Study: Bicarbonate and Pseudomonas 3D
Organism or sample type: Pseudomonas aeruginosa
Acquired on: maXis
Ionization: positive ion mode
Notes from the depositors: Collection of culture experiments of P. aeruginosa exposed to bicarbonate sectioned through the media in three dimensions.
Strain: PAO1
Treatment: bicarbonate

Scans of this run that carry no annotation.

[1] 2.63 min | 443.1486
436.2296|9
398.8745|13
393.2807|9
378.8809|12
372.0711|11
369.1934|8
366.3344|14
347.1919|13
333.1802|10
332.1759|13
326.2179|9
323.1198|13
322.9912|10
309.1636|9
302.8283|10
296.1001|11
288.1773|12
288.0154|11
251.0748|9
247.0907|14
235.0976|12
234.0736|22
233.1844|10
233.0693|100
222.1212|9
218.0370|10
216.9817|9
197.0418|10
189.0841|19
185.0909|11
179.0402|10
158.0890|12
158.0390|10
152.0322|14
132.9602|10
126.0477|12

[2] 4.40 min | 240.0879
221.1624|15
209.0645|13
207.0574|10
200.1118|12
199.0278|14
195.1184|18
195.0906|16
194.0824|100
193.9955|8
193.0803|33
192.0663|10
188.9373|13
182.9499|18
180.0688|51
179.0579|34
178.9152|8
171.0587|13
168.0679|5
166.8883|13
152.1376|17
152.0641|15
151.0339|8
142.0165|11
140.1842|10
130.0787|16
100.8946|24
97.0581|13

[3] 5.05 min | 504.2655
504.2652|100
501.2423|7
489.0216|6
488.3044|7
487.3000|6
487.2605|8
486.3307|15
486.2504|13
469.2516|7
468.2500|12
462.7422|10
461.2810|9
450.2373|9
449.1856|8
442.2613|7
428.1462|8
424.2422|8
412.2840|6
400.8494|8
400.2010|7
393.2093|6
374.1863|10
359.1523|6
315.9173|11
314.1743|13
281.1443|6
280.1786|6
279.1614|7
279.0883|7
277.1490|14
269.1106|10
226.1652|8
211.1676|10
211.0897|9
141.0680|15
123.0483|8

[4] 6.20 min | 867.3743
789.0097|8
774.7808|12
735.3322|9
694.4606|9
663.2433|8
637.3073|9
625.1767|9
615.0394|12
614.0440|9
600.6707|9
586.0579|12
562.0653|8
537.0899|10
522.9996|11
512.0296|9
460.1591|9
456.1767|12
454.2767|8
454.2132|10
454.1715|32
453.1683|100
438.2119|12
437.1925|14
426.3058|12
422.8326|8
388.9170|8
373.0800|10
358.1624|8
351.1735|9
307.1222|9
300.9459|8
265.1699|13
227.0451|12
181.0832|11
173.0768|10
116.0655|9

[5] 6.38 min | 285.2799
270.1792|14
269.1239|12
267.0799|8
239.0641|9
214.1151|9
200.1004|8
198.0866|12
188.0667|8
186.1198|11
186.0932|25
185.1125|11
184.1239|8
184.0785|26
174.0510|10
173.0977|12
172.0745|21
171.1184|9
170.0592|11
166.0726|11
165.9984|10
164.9193|8
164.0194|10
162.0558|21
159.0664|100
158.0604|13
152.0665|9
146.0601|15
144.0402|27
136.0794|11
131.0711|9
130.0582|9
123.0792|9
116.0013|10
115.0590|12
99.0362|9
95.0824|8

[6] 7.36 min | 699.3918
699.3944|100
664.6472|11
606.4432|10
606.3257|9
577.5287|8
554.3284|10
553.3348|16
525.2443|8
523.1863|8
504.2424|9
503.2514|13
483.7703|8
436.7362|9
431.2783|8
420.7019|11
416.1966|9
408.2892|9
407.2763|14
401.2838|13
389.2388|8
380.2867|8
358.1852|8
347.1437|10
335.2551|9
330.9886|9
322.8661|8
316.1066|8
315.1045|24
307.1850|8
202.0750|11
184.1105|11
184.0747|33
148.0900|10
140.0665|13
127.9518|10
124.9876|8

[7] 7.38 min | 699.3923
699.3925|100
605.4229|18
603.5632|7
600.4565|6
555.3635|7
554.3350|7
553.3444|23
542.9425|9
540.2826|7
504.2464|15
503.2466|18
493.6881|6
485.2359|10
463.1489|6
462.8239|7
435.1963|7
424.1867|7
408.2791|15
407.2782|39
401.2286|7
390.2236|8
385.2332|7
357.1851|13
336.3988|6
333.1140|9
320.2568|7
315.1038|41
313.0517|8
279.1417|7
254.1868|6
222.8802|6
201.8363|7
184.0719|42
171.1366|9
161.1351|13
155.0099|7

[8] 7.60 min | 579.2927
522.1638|9
463.3030|11
439.4029|9
406.2445|10
390.2747|11
383.1138|10
341.2726|10
335.2114|9
333.1438|11
328.2314|9
325.2205|10
323.1697|8
321.2208|11
315.1867|9
314.1359|9
309.1321|13
307.1815|9
305.1815|12
305.1225|9
305.0878|10
303.1916|10
302.1428|27
301.1413|100
295.1465|9
283.2730|12
279.1944|10
276.9905|9
266.8623|9
264.2127|10
237.0920|10
210.0630|9
202.0228|8
174.9044|8
150.1313|9
149.0179|12
124.9365|11

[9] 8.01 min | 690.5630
501.3141|11
421.2484|12
417.2070|15
395.1949|11
394.3102|10
393.3155|35
393.2314|12
392.3130|100
392.2053|12
391.2768|12
390.2944|10
387.2188|11
385.1982|11
382.2506|14
381.2619|22
379.2485|11
379.1363|13
365.2262|10
363.2099|11
357.1326|12
348.9645|14
346.2073|10
331.1622|10
329.1974|11
323.2031|13
321.2407|18
321.1981|11
319.2084|12
317.1731|16
246.9250|12
233.1055|12
224.0153|19
223.0969|11
219.2038|11
159.0376|11
146.0890|13

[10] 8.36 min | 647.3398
647.3419|100
561.5004|13
444.2372|16
391.2476|16
379.2950|15
377.2764|13
375.2411|24
367.1795|13
363.2537|23
362.2838|13
353.1918|14
351.2496|41
350.2653|21
347.2536|20
334.2461|14
324.3215|14
321.2353|21
321.2075|13
309.2161|18
307.2687|15
307.1632|14
305.2517|15
287.1625|17
287.1389|13
282.1621|17
279.0123|17
275.2400|17
264.2710|14
249.1164|13
213.1164|15
210.1149|16
204.9036|15
197.1087|14
173.0638|15
156.9464|18
152.9995|16

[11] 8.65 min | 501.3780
501.3776|100
499.4023|8
499.3668|11
499.3325|10
456.3173|9
428.2744|11
417.3980|9
409.3516|10
384.3211|9
379.1945|8
378.2815|8
367.3434|8
365.2716|8
355.2720|11
341.1626|9
339.1207|9
335.2079|7
324.2392|8
301.1324|9
301.0393|8
284.8263|9
283.2652|8
275.2071|10
259.1325|9
249.1792|8
247.1845|10
235.1617|9
214.1130|9
209.1251|12
195.1212|9
185.1613|9
176.0288|13
162.1031|11
157.1008|8
153.0905|10
121.0150|10

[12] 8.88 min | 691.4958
691.4977|100
689.5614|7
688.5071|7
681.5928|7
561.5000|7
552.5349|7
549.4741|7
464.0091|8
433.3611|7
408.2701|8
389.3484|7
385.2292|6
383.2173|9
378.3005|7
377.2651|8
375.2832|7
350.3098|6
349.2303|11
335.2383|8
327.0045|7
325.0735|6
323.2268|8
304.0955|8
302.8282|7
299.0248|9
297.2195|7
297.1578|8
297.0653|9
267.0928|9
246.8344|7
240.0670|6
190.0674|8
184.0689|21
155.0197|7
131.1236|6
89.0539|6
